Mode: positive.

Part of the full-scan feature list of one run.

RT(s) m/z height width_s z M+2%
433 463.256 9.8e3 6 - -
433 392.292 3.6e4 4 1 -
433 953.621 2.1e4 3 1 29
433 468.107 1.9e4 3 - -
433 716.593 1.8e4 3 1 16
433 735.415 1.7e4 4 1 -
433 265.166 1.5e4 4 2 -
433 423.287 1.5e4 4 1 -
433 244.651 1.1e4 3 2 -
433 926.551 1.0e4 4 1 23
433 736.930 8.1e3 4 2 -
433 470.819 8.0e3 3 - -
433 788.620 7.1e3 3 - -
433 488.710 7.0e3 3 - -
433 717.964 5.9e3 3 2 -
433 908.540 5.6e3 4 1 -
433 469.113 3.7e4 3 - -
433 450.333 2.3e4 4 1 -
433 470.543 2.1e4 3 - -
433 975.608 1.5e4 3 1 21
433 987.563 1.4e4 4 1 55
433 471.974 1.3e4 2 - -
433 313.326 1.2e4 2 1 -
433 991.609 9.1e3 5 1 -
433 592.468 8.7e3 15 - -
433 786.594 7.7e3 6 - -
433 425.300 7.4e3 4 1 -
433 427.256 6.7e3 3 - -
433 457.688 5.7e3 3 - -
433 473.131 5.3e3 3 - -
434 761.581 1.0e4 6 - -
434 705.583 8.0e3 7 1 -
434 759.566 5.9e3 4 - -
434 282.143 9.6e3 4 - -
434 534.301 9.8e3 6 1 -
434 274.171 5.6e3 6 - -
434 273.663 5.5e3 3 - -
435 283.137 9.4e3 2 - -
435 274.673 6.4e3 5 - -
435 784.576 6.3e3 8 - -
436 565.266 7.8e3 11 - -
436 808.578 8.7e3 8 1 -
436 547.349 5.4e3 3 - -
436 725.554 3.1e4 4 1 30
436 782.562 2.6e4 8 1 -
436 780.547 1.3e4 8 1 -
436 354.294 8.8e3 16 - -
436 810.590 8.4e3 6 - -
436 560.369 6.5e3 3 1 -
436 485.113 5.7e3 3 1 -
436 614.461 5.1e3 5 1 -
437 282.635 3.3e4 5 - -
437 261.219 7.3e3 2 - -
437 564.262 3.0e4 11 - -
437 317.178 1.6e4 3 1 -
437 526.549 1.3e4 6 - -
437 335.150 1.0e4 4 - -
437 283.141 9.4e3 3 - -
437 582.232 8.8e3 10 1 44
437 496.339 7.1e3 5 - -
437 538.384 5.9e3 4 1 -
437 142.981 6.5e3 4 - -
438 509.305 1.3e4 8 - -
438 142.977 6.7e3 3 - -
438 478.327 5.7e3 4 - -
438 751.410 1.7e4 3 1 13
438 609.370 8.2e3 3 1 -
438 104.107 7.0e3 14 - -
438 340.393 9.4e3 3 - -
439 450.299 5.2e3 4 - -
439 514.326 3.7e4 3 1 -
439 492.572 1.3e4 3 - -
439 319.192 5.5e3 4 - -
439 439.234 2.1e4 3 1 -
439 245.227 1.9e4 3 1 -
439 570.276 8.5e3 14 1 -
439 189.130 6.1e3 3 2 -
439 460.270 5.6e3 7 - -
440 337.275 3.7e4 3 1 -
440 197.121 3.2e4 3 2 -
440 355.285 2.0e4 3 1 -
440 245.224 1.9e4 3 - -
440 319.196 5.5e3 3 1 -
440 459.771 5.4e3 3 - -
440 374.256 5.2e3 2 - -
440 134.117 5.2e3 19 - -
440 536.405 5.8e3 3 - -
441 427.298 7.4e3 3 - -
442 326.305 7.9e3 4 1 -
442 142.979 8.0e3 5 - -
442 184.986 8.9e3 18 - -
442 225.911 7.3e3 18 - -
442 185.115 6.3e3 18 - -
443 125.986 3.3e4 12 - -
443 229.142 6.4e3 6 - -
443 553.327 6.2e3 16 1 -
443 215.093 5.5e3 47 - -
444 125.085 1.2e4 10 - -
444 361.235 1.6e4 17 - -
444 751.392 2.0e4 3 1 18
444 496.339 1.4e4 4 1 -
444 217.104 8.4e3 19 - -
444 472.360 5.9e3 10 1 -
444 552.329 1.9e4 12 - -
445 428.334 6.6e3 13 1 -
445 125.083 1.0e4 2 - -
445 514.326 2.8e4 4 1 -
445 494.358 1.5e4 3 1 -
446 538.385 1.8e4 4 1 -
446 142.983 6.2e3 3 - -
446 574.310 5.9e3 17 1 -
447 605.546 8.6e3 9 - -
447 560.373 8.3e3 4 1 -
447 723.434 6.3e3 3 1 -
447 351.217 3.6e4 3 1 14
447 782.561 2.8e4 3 1 -
447 329.576 2.7e4 2 1 -
447 293.227 2.1e4 3 1 -
447 725.552 2.0e4 3 - -
447 780.546 1.8e4 3 1 -
447 383.167 1.4e4 3 1 -
447 435.182 9.7e3 5 1 -
447 413.267 9.6e3 13 1 -
447 717.414 9.6e3 3 1 -
447 810.595 9.1e3 4 - -
447 215.180 7.3e3 2 - -
447 247.170 6.8e3 3 - -
447 115.055 6.7e3 3 - -
447 128.062 6.6e3 3 - -
447 437.193 6.2e3 16 - -
447 452.170 5.7e3 4 - -
447 727.567 5.6e3 3 1 -
447 804.547 5.3e3 3 - -
448 518.359 2.6e4 4 1 8
448 269.227 7.3e3 3 - -
448 247.167 6.9e3 6 - -
448 389.177 6.7e3 4 1 -
448 502.326 7.8e3 5 - -
448 305.248 1.9e4 4 - -
448 406.264 5.6e3 15 - -
449 679.419 8.2e3 4 1 -
449 491.274 1.3e4 4 - -
449 142.985 5.5e3 2 - -
450 229.142 6.6e3 10 - -
450 428.333 6.5e3 6 1 -
450 241.883 1.1e4 2 - -
450 151.033 8.5e3 2 - -
450 167.990 8.2e3 4 - -
450 280.095 8.0e3 4 - -
451 149.082 6.1e3 17 - -
451 256.263 1.5e4 5 1 -
451 378.300 7.0e3 2 - -
451 142.980 5.5e3 4 - -
452 311.150 1.5e4 2 1 40
452 352.178 1.4e4 2 1 41
452 334.206 6.0e3 2 - -
452 219.210 1.8e4 3 1 -
452 318.225 5.7e3 3 - -
453 742.775 1.8e4 1 - -
453 753.361 1.8e4 3 1 43
453 325.139 1.5e4 3 1 -
453 378.186 1.5e4 3 2 -
453 360.211 1.4e4 3 2 -
453 796.543 9.6e3 3 1 -
453 377.185 3.5e4 3 2 -
453 159.076 3.3e4 3 - -
453 529.253 1.3e4 3 1 -
453 714.950 1.0e4 2 - -
453 473.585 7.6e3 2 - -
453 510.449 7.2e3 4 1 -
453 585.315 6.4e3 3 - -
453 755.493 6.1e3 3 1 32
453 490.218 5.1e3 3 - -
454 735.670 2.9e4 4 - -
454 804.398 2.3e4 3 1 11
454 721.550 7.6e3 2 - -
454 723.064 7.0e3 2 - -
454 703.447 9.4e3 3 1 -
454 633.516 7.5e3 3 1 -
454 777.380 7.2e3 3 1 38
454 425.214 5.7e3 15 - -
454 378.300 5.1e3 4 - -
454 243.210 5.1e3 3 - -
455 734.378 1.6e4 4 - -
455 627.533 1.5e4 21 1 -
455 217.158 1.3e4 2 - -
455 115.054 1.1e4 3 - -
455 757.375 1.1e4 3 1 16
455 131.085 9.9e3 3 - -
455 171.117 9.4e3 3 - -
455 510.315 7.4e3 12 - -
455 717.892 6.9e3 2 - -
455 346.272 5.6e3 4 - -
455 358.163 5.5e3 3 - -
455 129.069 5.5e3 3 - -
455 167.107 5.1e3 4 - -
455 327.217 3.3e4 3 1 -
455 359.166 2.5e4 4 1 -
455 207.138 2.2e4 3 1 -
455 605.549 1.6e4 19 1 -
